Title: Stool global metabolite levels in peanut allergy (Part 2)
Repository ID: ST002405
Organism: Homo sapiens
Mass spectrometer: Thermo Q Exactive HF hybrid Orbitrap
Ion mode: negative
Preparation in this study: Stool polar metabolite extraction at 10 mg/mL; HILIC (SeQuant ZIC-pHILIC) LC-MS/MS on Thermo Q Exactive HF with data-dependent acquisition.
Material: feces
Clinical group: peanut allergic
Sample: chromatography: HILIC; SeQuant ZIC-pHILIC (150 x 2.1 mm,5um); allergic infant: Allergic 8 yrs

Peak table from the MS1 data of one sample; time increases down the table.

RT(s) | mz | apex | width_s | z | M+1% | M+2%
253 | 173.081 | 6.7e4 | 5 | - | - | -
253 | 101.049 | 6.6e4 | 9 | - | - | -
253 | 306.135 | 4.2e4 | 13 | - | - | -
253 | 295.082 | 3.8e4 | 21 | - | - | -
255 | 190.054 | 8.1e4 | 22 | - | - | -
255 | 400.998 | 7.5e4 | 29 | - | - | -
255 | 98.024 | 7.0e4 | 14 | - | - | -
255 | 213.077 | 6.6e4 | 14 | - | - | -
255 | 202.108 | 6.5e4 | 38 | - | - | -
255 | 129.055 | 6.3e4 | 21 | - | - | -
255 | 102.044 | 6.2e4 | 27 | - | - | -
255 | 153.032 | 5.4e4 | 10 | - | - | -
255 | 101.071 | 5.2e4 | 13 | - | - | -
255 | 199.108 | 4.8e4 | 14 | - | - | -
255 | 154.998 | 4.8e4 | 10 | - | - | -
255 | 151.039 | 4.8e4 | 18 | - | - | -
255 | 159.066 | 4.3e4 | 12 | - | - | -
255 | 157.086 | 3.8e4 | 14 | - | - | -
255 | 129.091 | 3.7e4 | 10 | - | - | -
255 | 294.098 | 3.4e4 | 7 | - | - | -
256 | 106.040 | 1.6e5 | 5 | - | - | -
256 | 111.019 | 1.1e5 | 26 | - | - | -
256 | 96.969 | 1.0e5 | 23 | - | - | -
256 | 87.044 | 9.4e4 | 23 | - | - | -
256 | 171.102 | 6.3e4 | 9 | - | - | -
256 | 135.073 | 5.1e4 | 12 | - | - | -
256 | 167.034 | 4.6e4 | 12 | - | - | -
256 | 165.040 | 4.1e4 | 13 | - | - | -
256 | 109.040 | 3.7e4 | 7 | - | - | -
257 | 130.087 | 1.3e5 | 23 | - | - | -
257 | 135.016 | 6.8e4 | 24 | - | - | -
257 | 87.008 | 6.5e4 | 31 | - | - | -
257 | 201.040 | 6.3e4 | 27 | - | - | -
257 | 285.055 | 6.2e4 | 22 | - | - | -
257 | 223.061 | 5.9e4 | 35 | - | - | -
257 | 316.188 | 5.9e4 | 13 | - | - | -
257 | 167.071 | 5.2e4 | 16 | - | - | -
257 | 132.048 | 5.1e4 | 14 | - | - | -
257 | 236.093 | 4.2e4 | 50 | - | - | -
257 | 257.176 | 4.2e4 | 22 | - | - | -
257 | 237.113 | 3.8e4 | 11 | - | - | -
257 | 275.077 | 3.8e4 | 12 | - | - | -
257 | 255.051 | 3.7e4 | 7 | - | - | -
257 | 224.013 | 3.6e4 | 13 | - | - | -
257 | 235.109 | 3.5e4 | 9 | - | - | -
257 | 80.964 | 3.5e4 | 6 | - | - | -
258 | 461.997 | 1.9e5 | 33 | - | - | -
258 | 185.045 | 1.8e5 | 71 | - | - | -
258 | 239.056 | 1.4e5 | 53 | - | - | -
258 | 283.264 | 1.3e5 | 65 | 1 | 26 | -
258 | 116.071 | 1.2e5 | 16 | - | - | -
258 | 262.070 | 1.1e5 | 43 | 2 | 28 | -
258 | 100.819 | 1.0e5 | 13 | - | - | -
258 | 133.032 | 8.8e4 | 20 | - | - | -
258 | 461.003 | 8.7e4 | 32 | - | - | -
258 | 316.127 | 8.6e4 | 56 | - | - | -
258 | 194.045 | 6.9e4 | 27 | - | - | -
258 | 361.114 | 5.3e4 | 17 | - | - | -
258 | 166.081 | 5.2e4 | 5 | - | - | -
258 | 182.045 | 4.8e4 | 16 | - | - | -
258 | 229.119 | 4.1e4 | 17 | - | - | -
259 | 227.056 | 1.9e5 | 31 | - | - | -
259 | 180.015 | 1.6e5 | 21 | - | - | -
259 | 115.076 | 1.3e5 | 19 | - | - | -
259 | 166.098 | 7.5e4 | 20 | - | - | -
259 | 171.066 | 7.4e4 | 40 | - | - | -
259 | 135.072 | 7.0e4 | 33 | - | - | -
259 | 248.093 | 5.6e4 | 34 | - | - | -
259 | 163.105 | 5.2e4 | 8 | - | - | -
259 | 147.066 | 3.8e4 | 9 | - | - | -
259 | 94.029 | 3.6e4 | 17 | - | - | -
259 | 269.139 | 3.5e4 | 15 | - | - | -
259 | 363.145 | 3.4e4 | 18 | - | - | -
259 | 165.019 | 3.3e4 | 7 | - | - | -
261 | 127.076 | 6.2e4 | 23 | - | - | -
261 | 91.070 | 5.7e4 | 31 | - | - | -
262 | 149.027 | 7.5e4 | 20 | - | - | -
262 | 241.144 | 4.0e4 | 23 | - | - | -
262 | 113.988 | 3.5e4 | 12 | - | - | -
264 | 170.082 | 6.1e4 | 32 | - | - | -
264 | 212.056 | 3.3e4 | 10 | - | - | -
265 | 96.969 | 1.0e5 | 12 | - | - | -
265 | 251.096 | 8.1e4 | 39 | - | - | -
265 | 251.056 | 7.5e4 | 45 | - | - | -
265 | 91.039 | 7.2e4 | 12 | - | - | -
265 | 135.017 | 6.0e4 | 25 | - | - | -
265 | 189.030 | 5.6e4 | 16 | - | - | -
265 | 169.050 | 4.8e4 | 13 | - | - | -
265 | 226.072 | 3.7e4 | 18 | - | - | -
265 | 265.144 | 3.5e4 | 9 | - | - | -
266 | 162.902 | 8.9e4 | 14 | - | - | -
266 | 190.054 | 8.4e4 | 26 | - | - | -
266 | 132.045 | 7.0e4 | 17 | - | - | -
266 | 96.976 | 3.5e4 | 22 | - | - | -
267 | 74.990 | 4.6e4 | 10 | - | - | -
267 | 233.154 | 3.7e4 | 52 | - | - | -
267 | 180.066 | 3.3e4 | 18 | - | - | -
269 | 164.899 | 7.2e4 | 13 | - | - | -
269 | 98.024 | 6.6e4 | 20 | - | - | -
269 | 127.039 | 5.0e4 | 14 | - | - | -
